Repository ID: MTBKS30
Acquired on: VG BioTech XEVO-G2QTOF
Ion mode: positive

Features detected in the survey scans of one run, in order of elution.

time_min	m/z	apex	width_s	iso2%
3.21	642.173	6.1e2	2	-
3.21	691.192	5.4e2	2	-
3.21	594.254	4.1e2	2	-
3.21	498.006	4.0e2	1	-
3.21	691.183	3.7e2	1	-
3.21	515.114	7.6e2	1	-
3.21	693.201	5.6e2	2	-
3.21	440.138	3.7e2	1	-
3.21	422.139	4.2e2	3	-
3.22	594.261	4.1e2	2	-
3.22	443.227	4.9e2	2	-
3.22	517.146	4.1e2	1	-
3.22	354.088	5.9e2	1	-
3.22	517.130	4.3e2	1	-
3.22	454.020	4.1e2	1	-
3.22	127.074	4.3e2	2	-
3.23	707.191	9.4e2	1	-
3.23	440.151	4.9e2	1	-
3.23	229.155	4.5e2	2	-
3.23	182.985	4.1e2	6	-
3.23	137.096	3.6e2	1	-
3.24	387.201	1.1e3	2	-
3.24	515.125	4.3e2	1	-
3.24	517.136	5.5e2	1	-
3.24	707.166	4.1e2	1	-
3.25	141.959	5.0e2	1	-
3.25	200.129	4.3e2	2	-
3.25	691.175	4.0e2	3	-
3.25	189.131	3.7e2	1	-
3.25	179.032	4.4e2	1	-
3.26	169.977	5.1e2	1	-
3.26	710.213	5.4e2	1	-
3.26	515.117	5.3e2	2	-
3.26	441.115	1.0e3	3	-
3.26	387.207	5.0e2	1	-
3.26	448.211	4.8e2	0	-
3.26	517.131	5.6e2	1	-
3.26	111.020	4.6e2	4	-
3.27	709.179	7.1e2	1	-
3.27	210.148	5.6e2	3	-
3.27	456.073	5.9e2	1	-
3.27	387.203	4.3e2	1	-
3.27	186.956	4.0e2	8	-
3.27	147.116	3.7e2	2	-
3.28	517.120	4.3e2	1	-
3.29	217.156	9.1e2	1	-
3.29	177.052	4.2e2	1	-
3.29	691.192	3.9e2	1	-
3.29	708.185	3.7e2	2	-
3.29	325.141	6.5e2	2	-
3.29	371.227	6.1e2	1	-
3.30	515.117	6.3e2	5	-
3.30	405.164	4.0e2	3	-
3.30	478.650	4.8e2	3	-
3.30	393.060	4.4e2	2	-
3.30	707.192	7.1e2	2	-
3.30	339.068	4.1e2	2	-
3.31	420.190	3.6e2	1	-
3.31	405.170	4.2e2	3	-
3.31	165.055	6.0e2	1	-
3.31	182.082	4.9e2	3	-
3.31	175.084	4.1e2	1	-
3.31	478.147	9.1e2	1	-
3.31	147.044	7.9e2	3	-
3.31	165.051	4.6e2	2	-
3.31	169.976	3.9e2	4	-
3.32	130.966	7.7e2	10	-
3.32	478.153	9.1e2	4	-
3.32	186.955	3.8e2	3	-
3.33	596.183	3.8e2	1	-
3.33	709.183	6.6e2	1	-
3.33	517.141	5.9e2	1	-
3.33	746.179	5.7e2	2	-
3.33	708.186	4.5e2	1	-
3.33	395.082	3.7e2	0	-
3.33	709.210	7.3e2	1	-
3.33	291.174	6.8e2	3	-
3.34	707.190	7.7e2	1	-
3.34	158.003	4.1e2	5	-
3.34	578.263	4.6e2	1	-
3.34	395.073	4.0e2	2	-
3.36	517.132	5.2e2	2	-
3.36	578.256	3.7e2	1	-
3.36	128.950	5.8e2	1	-
3.37	478.152	5.1e2	1	-
3.37	763.113	3.6e2	1	-
3.37	256.154	5.3e2	1	-
3.38	394.060	4.8e2	2	-
3.38	165.049	4.6e2	1	-
3.38	551.120	5.4e2	1	-
3.38	450.036	4.4e2	1	-
3.38	357.113	3.8e2	1	-
3.38	760.079	5.0e2	1	-
3.38	517.141	4.2e2	1	-
3.38	1117.195	6.5e2	1	-
3.38	307.085	5.1e2	2	-
3.38	710.194	4.6e2	4	-
3.38	409.020	4.0e2	2	-
3.38	560.116	6.5e2	1	-
3.38	709.221	4.7e2	1	-
